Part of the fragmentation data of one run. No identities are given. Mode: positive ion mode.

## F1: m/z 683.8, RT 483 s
[268.9, 6]
[307.6, 2]
[324.9, 3]
[328.5, 3]
[354.8, 20]
[358.4, 66]
[364.6, 9]
[380.9, 5]
[381.6, 26]
[418.3, 3]
[428.7, 100]
[446.6, 2]

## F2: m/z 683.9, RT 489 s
[284.7, 6]
[297.9, 4]
[298.5, 4]
[307.7, 6]
[325.0, 4]
[341.6, 2]
[342.4, 4]
[354.8, 4]
[356.1, 2]
[357.4, 3]
[358.6, 46]
[365.1, 4]
[380.6, 3]
[381.5, 24]
[399.0, 3]
[428.7, 100]
[488.7, 7]
[622.1, 2]

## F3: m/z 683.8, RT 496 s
[224.6, 3]
[238.5, 2]
[284.7, 4]
[294.7, 2]
[321.3, 3]
[354.8, 12]
[358.5, 29]
[364.9, 3]
[381.5, 34]
[382.4, 3]
[418.5, 2]
[428.8, 100]
[488.7, 3]
[650.7, 3]

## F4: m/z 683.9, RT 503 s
[238.5, 3]
[284.7, 9]
[294.7, 3]
[298.5, 4]
[307.7, 3]
[325.0, 3]
[342.3, 8]
[354.8, 22]
[357.3, 3]
[358.5, 58]
[365.2, 5]
[381.4, 27]
[397.5, 2]
[428.8, 100]
[488.7, 3]

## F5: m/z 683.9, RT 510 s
[268.8, 4]
[284.7, 4]
[298.3, 2]
[321.4, 4]
[325.0, 6]
[342.5, 3]
[354.8, 20]
[358.4, 69]
[381.4, 20]
[428.8, 100]
[488.9, 2]

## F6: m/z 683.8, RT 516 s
[238.3, 2]
[268.8, 9]
[284.7, 3]
[298.6, 3]
[325.3, 4]
[342.5, 4]
[354.8, 9]
[357.4, 5]
[358.5, 46]
[365.5, 2]
[372.5, 3]
[381.4, 22]
[382.6, 4]
[428.7, 100]
[440.9, 5]

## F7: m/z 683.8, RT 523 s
[269.1, 4]
[325.2, 4]
[354.9, 11]
[358.5, 59]
[365.7, 2]
[372.4, 3]
[380.5, 3]
[381.4, 33]
[428.8, 100]
[562.7, 6]

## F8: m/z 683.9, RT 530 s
[268.9, 5]
[284.6, 5]
[307.6, 5]
[342.3, 4]
[354.9, 13]
[357.6, 3]
[358.5, 50]
[365.1, 14]
[372.3, 3]
[380.6, 3]
[381.4, 20]
[428.7, 100]
[446.6, 3]

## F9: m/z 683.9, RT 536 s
[238.5, 3]
[269.0, 2]
[325.0, 4]
[342.2, 4]
[354.8, 13]
[356.4, 3]
[358.5, 52]
[365.3, 6]
[379.8, 2]
[380.7, 7]
[381.5, 27]
[414.7, 3]
[428.7, 100]
[444.9, 3]
[446.2, 2]

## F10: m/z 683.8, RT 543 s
[238.2, 4]
[249.6, 3]
[298.5, 3]
[307.7, 3]
[342.1, 3]
[354.8, 14]
[358.4, 51]
[365.5, 3]
[381.5, 31]
[428.1, 6]
[428.8, 100]
[488.4, 2]
[489.0, 5]
[636.8, 2]

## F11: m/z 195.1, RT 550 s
[88.8, 11]
[107.0, 4]
[109.4, 3]
[132.7, 16]
[135.9, 6]
[136.9, 3]
[138.0, 100]
[139.1, 5]
[147.1, 4]
[176.4, 4]
[177.0, 3]
[195.0, 17]

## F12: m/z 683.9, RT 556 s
[238.2, 2]
[284.7, 5]
[291.9, 2]
[294.9, 3]
[298.3, 3]
[307.7, 3]
[312.5, 3]
[325.1, 6]
[354.8, 13]
[358.5, 71]
[365.4, 3]
[369.7, 3]
[380.5, 3]
[381.4, 27]
[418.4, 4]
[428.7, 100]
[444.9, 4]
[446.5, 6]
[469.2, 3]
[488.9, 3]

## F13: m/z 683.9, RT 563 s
[238.7, 8]
[284.6, 5]
[298.5, 2]
[305.5, 4]
[306.6, 2]
[325.1, 5]
[354.8, 10]
[356.3, 3]
[357.3, 3]
[358.5, 59]
[365.2, 9]
[381.4, 38]
[428.8, 100]
[444.7, 6]
[506.4, 2]

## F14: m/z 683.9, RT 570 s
[236.9, 2]
[247.8, 2]
[284.6, 8]
[291.9, 3]
[294.9, 3]
[297.1, 4]
[298.5, 3]
[302.0, 2]
[307.6, 3]
[325.2, 9]
[354.8, 12]
[358.4, 64]
[364.8, 2]
[365.5, 4]
[379.8, 3]
[380.8, 4]
[381.5, 41]
[428.2, 7]
[428.8, 100]
[441.4, 2]
[488.9, 2]

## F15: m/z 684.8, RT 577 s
[269.0, 3]
[286.0, 4]
[295.1, 2]
[298.9, 3]
[307.6, 3]
[325.1, 3]
[354.8, 10]
[355.9, 3]
[357.9, 2]
[358.5, 65]
[359.6, 9]
[365.2, 3]
[380.7, 3]
[381.6, 26]
[382.4, 9]
[428.8, 100]
[429.7, 20]

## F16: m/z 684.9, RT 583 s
[251.8, 3]
[268.8, 3]
[284.7, 2]
[285.7, 3]
[298.4, 2]
[307.8, 4]
[325.0, 5]
[342.2, 6]
[354.8, 13]
[356.0, 7]
[357.7, 3]
[358.5, 50]
[359.6, 25]
[365.0, 7]
[373.0, 2]
[380.9, 4]
[381.5, 26]
[382.5, 12]
[383.4, 6]
[399.1, 3]
[416.0, 2]
[418.4, 4]
[428.7, 100]
[429.8, 57]
[440.8, 4]
[445.9, 3]
[489.1, 6]

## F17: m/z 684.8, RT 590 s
[238.3, 2]
[240.8, 3]
[268.8, 3]
[284.8, 5]
[298.0, 4]
[325.1, 4]
[342.2, 3]
[354.8, 7]
[355.8, 4]
[358.4, 44]
[359.5, 16]
[365.3, 9]
[380.7, 6]
[381.5, 45]
[382.4, 4]
[428.7, 100]
[429.8, 21]

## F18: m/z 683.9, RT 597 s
[238.6, 3]
[266.7, 2]
[269.0, 5]
[284.7, 2]
[298.5, 6]
[307.8, 3]
[325.1, 7]
[342.5, 5]
[354.8, 19]
[358.0, 16]
[358.6, 54]
[365.2, 9]
[381.4, 43]
[427.5, 5]
[428.7, 100]
[488.7, 2]

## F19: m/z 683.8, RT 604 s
[238.4, 4]
[294.7, 2]
[307.8, 2]
[342.5, 3]
[354.8, 14]
[358.5, 51]
[365.3, 3]
[372.3, 2]
[381.4, 31]
[428.2, 3]
[428.8, 100]
[496.1, 3]

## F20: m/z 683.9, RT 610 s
[224.0, 3]
[238.3, 3]
[294.9, 4]
[307.4, 2]
[309.3, 5]
[325.0, 6]
[342.6, 10]
[354.7, 8]
[358.4, 56]
[379.7, 2]
[381.4, 36]
[382.6, 3]
[428.8, 100]
[446.3, 4]

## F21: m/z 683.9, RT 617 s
[281.8, 2]
[284.7, 6]
[294.6, 5]
[298.4, 5]
[307.8, 2]
[340.8, 2]
[342.4, 3]
[354.3, 2]
[354.9, 10]
[357.2, 3]
[358.4, 56]
[365.4, 5]
[381.4, 23]
[382.6, 3]
[428.8, 100]
[488.8, 4]

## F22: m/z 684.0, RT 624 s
[249.5, 2]
[284.6, 5]
[307.7, 4]
[308.4, 5]
[309.6, 3]
[325.1, 3]
[342.4, 7]
[354.9, 8]
[356.9, 7]
[358.5, 60]
[365.2, 10]
[381.5, 31]
[428.7, 100]
[547.4, 3]

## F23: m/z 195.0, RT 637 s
[88.6, 6]
[132.9, 6]
[137.9, 100]
[138.9, 11]
[153.6, 2]
[166.7, 4]
[176.8, 9]
[195.0, 15]

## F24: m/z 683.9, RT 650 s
[238.4, 4]
[268.8, 2]
[284.6, 3]
[298.2, 6]
[307.1, 3]
[312.3, 5]
[325.1, 7]
[342.4, 2]
[354.6, 12]
[357.5, 4]
[358.4, 51]
[364.1, 3]
[365.5, 3]
[380.8, 6]
[381.5, 28]
[383.2, 9]
[428.8, 100]
[446.6, 2]

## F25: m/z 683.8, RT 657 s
[238.5, 3]
[263.3, 6]
[266.8, 3]
[284.7, 5]
[298.5, 3]
[341.7, 3]
[342.5, 3]
[354.8, 16]
[358.5, 50]
[360.4, 7]
[364.0, 3]
[374.2, 3]
[381.4, 32]
[400.9, 2]
[428.8, 100]
[488.8, 2]

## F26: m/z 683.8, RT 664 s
[239.0, 4]
[268.8, 5]
[284.7, 9]
[342.8, 2]
[354.9, 13]
[357.6, 6]
[358.4, 39]
[372.9, 2]
[380.4, 2]
[381.4, 32]
[428.8, 100]
[446.4, 7]

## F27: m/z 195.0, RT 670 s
[88.7, 13]
[106.9, 3]
[128.3, 8]
[132.9, 6]
[136.6, 7]
[137.9, 100]
[150.6, 3]
[162.8, 6]
[176.3, 7]
[194.9, 31]

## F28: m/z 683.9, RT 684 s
[238.4, 5]
[269.0, 2]
[284.7, 3]
[294.7, 2]
[298.6, 3]
[307.6, 2]
[324.9, 6]
[342.3, 4]
[354.8, 13]
[357.9, 7]
[358.6, 38]
[368.4, 3]
[372.6, 6]
[381.5, 36]
[428.8, 100]
[441.4, 3]
[444.6, 2]
[531.2, 2]

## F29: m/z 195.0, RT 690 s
[88.5, 4]
[109.4, 3]
[129.6, 6]
[132.1, 6]
[133.0, 6]
[137.9, 100]
[150.8, 5]
[176.6, 24]
[194.9, 16]

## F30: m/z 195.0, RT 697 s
[88.4, 2]
[129.8, 2]
[132.7, 16]
[137.9, 100]
[139.0, 11]
[151.1, 4]
[176.0, 2]
[194.9, 28]

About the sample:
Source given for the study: six distinct collections of cyanobacteria
Instrument: LCQ Classic
Preparation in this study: Cyanobacterial extracts fractionated into nine fractions by polarity; LC-MS/MS on an LCQ Classic.
Fraction: A
Title: Molecular networking as a dereplication strategy-Figure 3
